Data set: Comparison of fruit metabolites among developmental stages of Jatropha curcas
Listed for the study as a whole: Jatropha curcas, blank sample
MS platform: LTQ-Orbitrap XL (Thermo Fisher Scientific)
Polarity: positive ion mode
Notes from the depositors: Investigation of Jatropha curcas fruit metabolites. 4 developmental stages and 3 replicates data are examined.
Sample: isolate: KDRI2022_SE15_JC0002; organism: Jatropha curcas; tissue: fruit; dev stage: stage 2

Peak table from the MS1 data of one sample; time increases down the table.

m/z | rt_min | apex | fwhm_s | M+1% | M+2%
385.092 | 8.20 | 6.8e4 | 43 | - | -
205.034 | 8.24 | 9.1e4 | 32 | - | -
113.023 | 8.24 | 8.8e4 | 34 | - | -
170.081 | 8.27 | 1.1e5 | 34 | - | -
182.985 | 8.27 | 6.8e4 | 56 | - | -
242.990 | 8.30 | 3.2e5 | 34 | - | -
201.992 | 8.30 | 1.7e5 | 91 | - | -
227.016 | 8.30 | 1.4e5 | 32 | - | -
187.024 | 8.33 | 2.6e5 | 34 | - | -
315.071 | 8.33 | 1.2e5 | 76 | - | -
169.013 | 8.33 | 1.1e5 | 36 | - | -
133.032 | 8.39 | 1.1e5 | 26 | - | -
141.958 | 8.42 | 1.0e5 | 53 | - | -
143.039 | 8.42 | 7.1e4 | 60 | - | -
177.034 | 8.45 | 3.6e5 | 19 | - | -
251.034 | 8.45 | 1.6e5 | 51 | - | -
134.987 | 8.45 | 1.6e5 | 53 | - | -
1119.725 | 8.45 | 1.5e5 | 98 | - | -
372.544 | 8.45 | 1.1e5 | 22 | 33 | -
235.185 | 8.45 | 8.0e4 | 30 | - | -
291.029 | 8.45 | 7.2e4 | 30 | - | -
235.175 | 8.45 | 6.9e4 | 30 | - | -
227.200 | 8.45 | 6.7e4 | 297 | - | -
297.039 | 8.45 | 6.5e4 | 47 | - | -
223.057 | 8.45 | 6.4e4 | 43 | - | -
215.139 | 8.45 | 6.4e4 | 45 | - | -
204.027 | 8.48 | 9.9e4 | 43 | - | -
151.039 | 8.48 | 6.5e4 | 45 | - | -
193.070 | 8.52 | 8.7e4 | 11 | - | -
176.032 | 8.58 | 8.5e4 | 47 | - | -
130.008 | 8.61 | 1.4e5 | 60 | - | -
133.032 | 8.61 | 8.0e4 | 21 | - | -
173.055 | 8.61 | 6.2e4 | 26 | - | -
127.039 | 8.64 | 5.3e5 | 34 | - | -
136.062 | 8.64 | 4.6e5 | 28 | - | -
135.065 | 8.64 | 3.7e5 | 24 | - | -
177.034 | 8.64 | 3.4e5 | 17 | - | -
244.092 | 8.64 | 2.5e5 | 17 | 11 | -
117.055 | 8.64 | 1.8e5 | 30 | - | -
205.028 | 8.64 | 1.0e5 | 17 | - | -
339.086 | 8.64 | 7.7e4 | 13 | - | -
193.034 | 8.71 | 3.7e5 | 11 | - | -
218.060 | 8.71 | 9.3e4 | 60 | - | -
256.081 | 8.71 | 6.7e4 | 15 | - | -
397.055 | 8.74 | 2.3e5 | 19 | 12 | -
195.087 | 8.74 | 2.3e5 | 744 | - | -
328.321 | 8.74 | 1.3e5 | 87 | - | -
134.063 | 8.74 | 1.3e5 | 53 | - | -
297.058 | 8.74 | 1.2e5 | 76 | - | -
229.154 | 8.74 | 6.3e4 | 49 | - | -
351.050 | 8.77 | 1.6e5 | 19 | - | -
179.013 | 8.77 | 6.5e4 | 53 | - | -
612.606 | 8.80 | 1.2e5 | 13 | 71 | -
309.021 | 8.80 | 1.1e5 | 17 | - | -
233.113 | 8.80 | 6.4e4 | 15 | - | -
307.024 | 8.80 | 6.3e4 | 9 | - | -
1102.699 | 8.83 | 2.7e5 | 204 | - | -
306.987 | 8.83 | 1.1e5 | 49 | - | -
147.029 | 8.89 | 3.4e5 | 9 | - | -
906.428 | 8.92 | 1.3e5 | 32 | 61 | -
204.019 | 8.92 | 6.3e4 | 34 | - | -
402.087 | 8.95 | 2.3e5 | 18 | 13 | -
407.030 | 8.95 | 1.4e5 | 25 | - | -
615.035 | 8.95 | 1.3e5 | 21 | - | -
210.055 | 8.95 | 8.7e4 | 12 | - | -
246.145 | 8.95 | 8.1e4 | 22 | - | -
618.072 | 8.95 | 7.6e4 | 9 | - | -
807.062 | 8.95 | 6.5e4 | 20 | - | -
219.134 | 8.98 | 1.7e5 | 20 | - | -
437.972 | 8.98 | 1.5e5 | 23 | - | -
187.126 | 8.98 | 1.3e5 | 372 | - | -
147.029 | 9.01 | 4.3e5 | 14 | 3 | -
385.061 | 9.01 | 3.9e5 | 16 | 13 | -
404.034 | 9.01 | 3.8e5 | 14 | 32 | -
407.043 | 9.01 | 3.3e5 | 21 | 18 | -
129.018 | 9.01 | 2.1e5 | 14 | - | -
599.057 | 9.01 | 1.8e5 | 18 | 22 | -
793.073 | 9.01 | 1.5e5 | 18 | 30 | -
423.017 | 9.01 | 1.2e5 | 20 | - | -
621.052 | 9.01 | 7.8e4 | 18 | - | -
817.031 | 9.01 | 7.7e4 | 23 | 39 | -
188.128 | 9.04 | 4.5e5 | 21 | 9 | -
212.008 | 9.04 | 3.2e5 | 30 | - | -
238.092 | 9.04 | 2.0e5 | 23 | - | -
500.048 | 9.04 | 1.6e5 | 18 | 30 | -
241.216 | 9.04 | 1.1e5 | 302 | - | -
631.007 | 9.04 | 9.6e4 | 20 | 29 | -
601.046 | 9.07 | 6.6e5 | 21 | 23 | 7
438.980 | 9.07 | 3.0e5 | 25 | 12 | 12
157.013 | 9.07 | 1.5e5 | 18 | - | -
210.065 | 9.07 | 1.3e5 | 18 | - | -
210.056 | 9.07 | 1.3e5 | 16 | - | -
193.070 | 9.07 | 1.0e5 | 27 | - | -
1101.695 | 9.10 | 4.0e5 | 235 | - | -
540.946 | 9.10 | 3.4e5 | 270 | - | -
906.930 | 9.10 | 1.3e5 | 34 | - | -
157.021 | 9.10 | 1.2e5 | 40 | - | -
127.039 | 9.12 | 4.5e5 | 18 | - | -
676.950 | 9.12 | 6.4e4 | 29 | - | -
589.082 | 9.16 | 9.3e4 | 36 | - | -
